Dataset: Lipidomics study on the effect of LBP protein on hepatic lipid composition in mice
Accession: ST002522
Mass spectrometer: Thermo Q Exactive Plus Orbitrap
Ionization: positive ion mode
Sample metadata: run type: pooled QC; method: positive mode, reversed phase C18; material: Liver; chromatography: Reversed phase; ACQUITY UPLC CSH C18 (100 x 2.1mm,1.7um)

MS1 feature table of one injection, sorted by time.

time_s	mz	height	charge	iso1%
476	1524.0061	1.1e6	-	-
476	901.8023	9.2e5	-	-
477	747.5160	1.3e7	1	46
477	681.4715	6.1e6	-	-
477	688.4904	4.6e6	-	-
477	584.5599	2.0e6	-	-
477	621.4875	1.1e6	-	-
478	718.5375	6.0e6	1	38
478	811.5722	1.2e6	-	-
479	1529.0750	4.1e6	1	112
480	1538.1122	1.5e7	1	82
480	719.5695	1.2e7	1	50
480	1588.1273	9.5e6	1	84
480	601.5184	8.7e6	1	44
480	1571.0831	3.6e6	-	-
480	782.1690	3.6e6	1	41
480	1555.0897	2.6e6	1	78
480	783.4618	2.1e6	-	-
480	782.9481	1.6e6	-	-
480	1573.1002	1.2e6	-	-
480	782.9856	1.2e6	-	-
481	790.5604	1.2e7	1	53
481	1550.1135	6.5e6	1	110
481	857.5864	4.7e6	-	-
481	773.5312	3.9e6	1	32
481	1532.0694	3.5e6	1	105
481	810.6010	2.0e6	-	-
481	734.5764	1.9e6	-	-
481	838.5359	1.2e6	-	-
481	794.0607	1.1e6	-	-
481	904.5871	9.4e5	-	-
483	844.5844	1.5e6	-	-
483	824.5780	1.3e6	-	-
483	821.5267	1.1e6	-	-
484	602.4773	1.4e7	1	39
484	890.5730	7.3e6	1	47
484	613.5187	3.0e6	1	46
484	873.5454	2.2e6	1	72
484	822.5261	1.3e6	-	-
485	652.4931	1.3e7	1	47
485	1238.8412	5.4e6	1	73
485	1497.0670	2.0e6	-	-
485	736.4886	1.1e6	-	-
486	678.5083	9.8e6	1	45
486	814.5353	7.9e6	1	51
486	826.5948	4.4e6	1	48
486	820.5234	2.5e6	-	-
486	854.5662	1.8e6	-	-
486	573.4867	1.2e6	-	-
486	1479.0234	1.1e6	-	-
486	746.5112	8.4e5	-	-
487	882.5983	9.2e6	1	72
487	816.5877	8.7e6	1	49
487	792.5761	7.5e6	1	51
487	339.2884	6.6e6	1	23
487	828.5497	3.9e6	-	-
487	740.5575	3.9e6	1	44
487	1547.0837	3.7e6	1	46
487	775.5464	3.3e6	-	-
487	662.4492	2.1e6	-	-
487	900.7988	1.7e6	1	68
487	902.8132	1.6e6	-	-
487	663.4525	1.5e6	-	-
487	877.8012	1.2e6	-	-
487	899.7860	1.0e6	-	-
487	1558.0837	9.1e5	-	-
488	1502.0196	2.2e6	1	83
488	623.5034	2.2e6	1	39
488	822.5978	2.1e6	1	48
488	1529.0374	1.8e6	-	-
488	810.5675	8.9e5	-	-
490	776.5206	1.6e7	1	49
490	597.4862	1.5e6	-	-
490	1470.0499	9.9e5	1	86
490	1542.0440	9.8e5	-	-
491	1538.1128	9.9e6	1	86
491	1520.0653	5.9e6	1	93
491	1494.0503	5.7e6	1	86
491	627.5357	1.2e6	-	-
491	800.5825	8.6e5	-	-
492	778.5329	1.7e7	1	45
492	790.5314	1.2e7	1	48
492	1500.0985	1.1e7	1	94
492	1535.0802	2.3e6	-	-
492	750.5622	2.2e6	-	-
492	756.1697	1.9e6	-	-
492	674.5352	1.2e6	-	-
493	578.4763	5.4e6	1	36
493	858.5972	5.2e6	1	65
493	628.4930	2.9e6	1	36
493	820.5814	1.9e6	-	-
494	1550.1121	1.5e7	1	84
494	835.5835	4.2e6	-	-
495	1570.0772	4.1e6	1	87
497	202.3913	2.3e6	-	-
498	301.2235	8.5e6	-	-
498	403.2770	3.7e6	-	-
499	301.2288	5.9e6	-	-
499	403.0262	3.4e6	-	-
499	806.6827	1.3e7	1	48
499	806.1592	5.9e6	-	-
499	811.5811	4.6e6	-	-
499	403.2930	2.3e6	-	-
500	806.4525	1.2e7	-	-
500	807.1599	3.3e6	-	-
500	926.5738	5.9e6	1	75
500	403.5290	2.1e6	-	-
500	1732.1342	1.7e6	-	-
500	1546.0816	8.5e6	-	-
500	928.5838	3.7e6	-	-
501	806.6822	1.1e7	-	-
501	301.2250	1.0e7	-	-
501	807.9832	2.8e6	-	-
501	1547.0830	8.6e6	1	50
501	714.5046	7.1e6	-	-
501	772.5250	4.7e6	1	56
501	726.5083	2.0e6	-	-
502	771.5723	1.2e7	1	32
503	1576.1258	3.9e6	1	85
503	1407.1385	2.0e6	-	-
504	1535.1500	8.9e6	1	83
505	208.1423	1.5e7	2	15
505	208.1487	9.7e6	-	-
505	208.3930	7.6e6	-	-
505	1513.0992	7.1e6	-	-
505	208.3994	5.0e6	-	-
505	1661.1278	2.0e6	-	-
505	578.4760	1.9e6	-	-
505	1602.1375	1.8e6	-	-
506	776.5767	5.3e6	1	63
506	369.3505	4.2e6	1	40
506	840.5516	1.8e6	-	-
507	792.5886	1.5e7	1	58
507	725.5544	1.0e7	1	42
507	628.4929	6.9e6	1	41
507	728.5189	3.7e6	-	-
507	862.6213	3.3e6	-	-
507	870.5383	2.1e6	-	-
507	864.6222	2.0e6	-	-
507	876.7951	2.0e6	-	-
507	768.5512	1.6e6	-	-
507	383.3294	1.5e6	-	-
507	884.6119	1.5e6	-	-
508	584.5597	5.2e6	1	37
508	844.5215	4.3e6	1	59
508	604.4926	4.2e6	-	-
508	874.7827	4.1e6	1	52
508	872.7659	1.4e6	-	-
510	648.5194	6.5e6	1	45
510	752.5215	5.8e6	1	41
510	766.5318	3.0e6	-	-
511	704.5251	1.5e7	1	46
511	1598.1113	8.7e6	1	106
511	814.5333	8.6e6	-	-
511	922.5779	8.1e6	1	48
511	738.6457	7.2e6	-	-
511	1624.1275	3.6e6	1	107
511	520.5076	2.3e6	-	-
511	791.5386	1.5e6	-	-
512	754.5342	9.4e6	1	41
512	766.5724	4.4e6	-	-
512	1524.0960	4.0e6	-	-
512	796.5821	2.9e6	-	-
512	630.5081	2.7e6	-	-
513	836.5415	1.7e7	1	53
513	729.5896	1.3e7	1	51
513	804.5489	9.9e6	1	57
513	1570.0776	3.4e6	1	111
513	702.5060	3.2e6	-	-
513	762.5051	2.7e6	-	-
513	1596.0932	1.9e6	-	-
513	738.5055	1.6e6	-	-
514	1496.0634	5.9e6	1	96
515	778.5370	2.6e6	-	-
516	782.9516	3.8e6	2	133
516	391.0264	3.1e6	-	-
516	391.2777	2.8e6	-	-
518	1669.1215	1.1e7	1	88
518	783.5019	8.3e6	-	-
520	1651.0763	1.3e7	1	93
521	865.6405	2.4e6	-	-
522	630.5083	1.0e7	1	39
522	604.4925	5.4e6	1	51
523	786.5024	2.8e6	-	-
524	202.1424	1.2e7	-	-
524	680.5236	8.7e6	1	58
524	202.1485	7.8e6	-	-
524	202.3932	6.2e6	-	-
524	202.3992	3.9e6	-	-
525	1598.1127	1.7e7	-	-
525	649.5181	8.1e6	1	41
525	749.5320	7.1e6	-	-
526	792.5770	3.8e6	-	-
526	770.5672	2.9e6	-	-
529	379.0265	4.4e6	2	52
529	379.2774	3.9e6	-	-
529	379.2918	2.5e6	-	-
532	780.5481	6.0e6	-	-
533	705.5883	1.5e7	1	41
533	680.5236	1.4e7	1	47
533	700.5718	1.1e7	-	-
533	1578.1435	8.7e6	1	82
533	757.5578	2.3e6	-	-
534	816.5490	7.0e6	1	66
534	836.5414	6.1e6	1	57
534	605.3157	4.9e6	-	-
535	301.2280	6.6e6	-	-
535	690.5053	6.2e6	1	41
536	846.5997	5.2e6	1	38
537	1531.0539	4.6e6	-	-
537	430.3796	2.1e6	-	-
538	1504.0323	5.7e6	1	85
539	762.5030	3.2e6	-	-
540	1538.0973	1.2e6	-	-
541	301.2310	6.3e6	-	-
541	1530.0482	4.6e6	-	-
541	1555.1486	2.1e6	-	-
543	778.5363	1.1e7	1	55
543	580.4927	4.6e6	-	-
543	1562.1097	2.8e6	-	-
543	826.5947	2.5e6	-	-
543	704.5772	1.4e6	-	-
544	625.5183	1.7e7	1	42
544	603.5341	1.5e7	1	33
544	744.5546	1.1e7	1	37
544	775.5461	4.5e6	-	-
544	867.6564	3.7e6	-	-
544	788.5168	3.3e6	-	-
544	202.3988	1.6e6	-	-
545	1574.1115	1.4e7	1	87
545	202.1424	5.2e6	-	-
545	906.6032	3.6e6	-	-
545	202.1484	3.1e6	-	-
545	1616.1611	3.1e6	1	110
545	1556.0613	2.6e6	1	110
545	202.3934	2.4e6	-	-
545	875.7861	2.2e6	-	-
546	1592.1575	1.1e7	1	98
546	658.5308	7.3e6	-	-
546	830.5663	1.8e6	-	-
546	1619.1755	1.5e6	-	-
547	784.4979	8.3e6	1	43
547	784.6677	8.2e6	-	-
547	784.6502	7.6e6	-	-
547	784.5142	6.0e6	-	-
548	1530.1439	3.2e6	1	60
548	752.6054	2.8e6	-	-
548	852.6099	1.5e6	-	-
549	1456.0330	9.4e6	1	86
549	692.5572	4.6e6	1	44
549	770.5675	4.6e6	1	55
549	589.4813	3.8e6	-	-
549	1515.0612	2.5e6	-	-
550	1474.0806	8.5e6	1	100
550	682.5388	3.7e6	-	-
550	1462.0791	2.9e6	1	105
550	581.4952	1.3e6	-	-
550	571.4702	1.2e6	-	-
550	309.2410	1.1e6	-	-
551	531.5464	5.0e6	1	35
551	738.5034	3.9e6	1	53
551	817.6409	3.2e6	1	53
551	918.6024	1.8e6	-	-
551	556.5286	1.3e6	-	-
552	1512.0981	9.7e6	1	90
552	1494.0504	9.4e6	1	103
552	513.5354	4.5e6	-	-
552	301.2309	3.2e6	-	-
552	1545.0774	2.1e6	-	-
552	844.6192	2.1e6	-	-
553	1580.1601	4.9e6	1	99
553	1554.1458	4.0e6	1	72
553	1562.1145	2.9e6	1	112
553	1578.1432	1.6e6	1	133
554	524.5027	1.7e7	1	34
554	506.4921	9.3e6	1	41
554	1520.0652	6.6e6	1	87
554	1538.1130	6.0e6	1	96
554	283.2048	3.7e6	-	-
554	818.5644	2.6e6	1	62
554	1536.0931	1.4e6	-	-
555	601.5187	1.2e7	1	51
555	1509.0689	7.4e6	1	40
555	804.5508	6.9e6	-	-
555	1527.1164	6.2e6	1	40
555	1490.0501	5.1e6	1	74
555	1516.0627	4.2e6	1	101
555	703.5737	3.5e6	-	-
555	747.6003	2.2e6	-	-
555	285.2415	1.8e6	-	-
555	1553.1308	1.8e6	-	-
555	1546.0800	1.1e6	-	-
556	843.6559	2.5e6	-	-
556	898.7835	1.9e6	-	-
557	718.5726	7.6e6	1	47
557	807.6341	4.8e6	1	44
557	689.5136	3.0e6	-	-
557	385.2725	2.8e6	-	-
558	682.5394	1.3e7	1	41
558	680.5242	1.3e7	1	43
558	711.4947	6.2e6	1	45
558	805.5546	3.4e6	-	-
558	361.2726	2.3e6	-	-
558	872.7673	1.9e6	1	60
558	591.5336	1.6e6	-	-
558	848.7675	1.3e6	-	-
558	861.6647	1.0e6	-	-
559	874.7825	3.1e6	-	-
559	838.5538	2.2e6	-	-
559	480.3069	1.4e6	-	-
560	790.5712	4.3e6	1	71
560	814.5510	3.1e6	-	-
560	554.5128	2.4e6	-	-
560	876.7979	2.4e6	1	45
560	1553.1583	1.9e6	-	-
560	536.5020	1.8e6	-	-
560	902.8131	1.6e6	-	-
560	599.5022	1.1e6	-	-
561	615.4976	1.5e7	1	43
561	637.4796	1.1e7	-	-
561	886.6296	6.0e6	1	57
561	661.4791	5.3e6	-	-
561	1532.0629	4.8e6	1	94
561	337.2727	4.3e6	-	-
561	335.2569	4.2e6	-	-
561	833.5862	4.0e6	-	-
561	639.4976	3.8e6	-	-
561	311.2571	3.6e6	-	-
561	804.5883	3.3e6	-	-
561	660.5561	3.0e6	-	-
561	597.4877	2.8e6	-	-
561	757.5554	2.5e6	-	-
561	653.4541	2.4e6	-	-
561	830.5652	1.8e6	-	-
561	826.5940	1.7e6	-	-
561	1511.1133	1.5e6	-	-
561	1530.0498	1.3e6	1	85
561	900.7976	1.2e6	-	-
561	313.2725	9.1e5	-	-
563	816.5865	4.3e6	-	-
563	788.5163	2.2e6	-	-
563	1579.1683	1.8e6	-	-
563	1489.1017	1.5e6	-	-
563	839.5589	1.3e6	-	-
564	820.6202	1.2e7	1	58
564	1538.1143	5.9e6	1	83
564	625.5183	4.0e6	-	-
564	1556.1617	2.5e6	-	-
564	1530.1472	2.2e6	-	-
564	1515.1187	1.8e6	-	-
564	650.5345	1.6e6	-	-
564	1554.1549	1.4e6	-	-
564	932.6208	1.1e6	-	-
564	1606.1755	1.7e7	1	104
564	735.5725	1.1e7	-	-
564	799.6029	9.1e6	1	25
564	1618.1727	6.2e6	-	-
564	1628.1997	5.1e6	1	107
564	777.5584	2.1e6	-	-
565	1600.1278	1.6e7	1	92
565	1576.1273	9.1e6	1	93
565	1592.1565	4.8e6	1	95
565	906.6036	2.8e6	-	-
565	1632.1887	1.5e6	-	-
565	202.6469	1.4e6	-	-
567	208.9035	1.4e7	-	-
567	1644.1892	9.3e6	1	97
567	954.6028	5.4e6	1	67
567	1616.1573	2.4e6	-	-
567	209.3990	1.8e6	-	-
568	301.2301	5.7e6	-	-
568	835.0508	4.6e6	-	-
568	835.1698	2.0e6	-	-
568	417.0435	1.7e6	-	-
569	834.7461	4.7e6	-	-
569	1619.1782	4.6e6	1	78
571	856.5798	1.5e7	1	56
571	615.4978	9.8e6	-	-
571	670.5398	7.4e6	-	-
571	583.5076	3.7e6	-	-
571	1626.1453	3.3e6	1	91
572	1588.1279	8.2e6	1	106
572	1584.1322	5.9e6	1	81
572	1479.0619	3.7e6	-	-
572	833.5850	2.3e6	-	-
573	710.5717	1.1e7	1	52
573	385.2727	7.6e6	-	-
573	647.5035	4.9e6	-	-
573	613.5187	3.1e6	-	-
573	311.2360	2.5e6	-	-
573	762.5440	2.3e6	-	-
573	703.5737	1.7e6	-	-
574	780.5526	1.4e7	1	47
574	792.5886	7.6e6	1	40
574	814.5524	1.6e6	-	-
575	770.6042	1.6e7	1	40
575	730.5384	5.0e6	-	-
575	1488.0988	4.9e6	1	100
575	1458.0872	4.1e6	1	109
575	772.5225	1.9e6	-	-
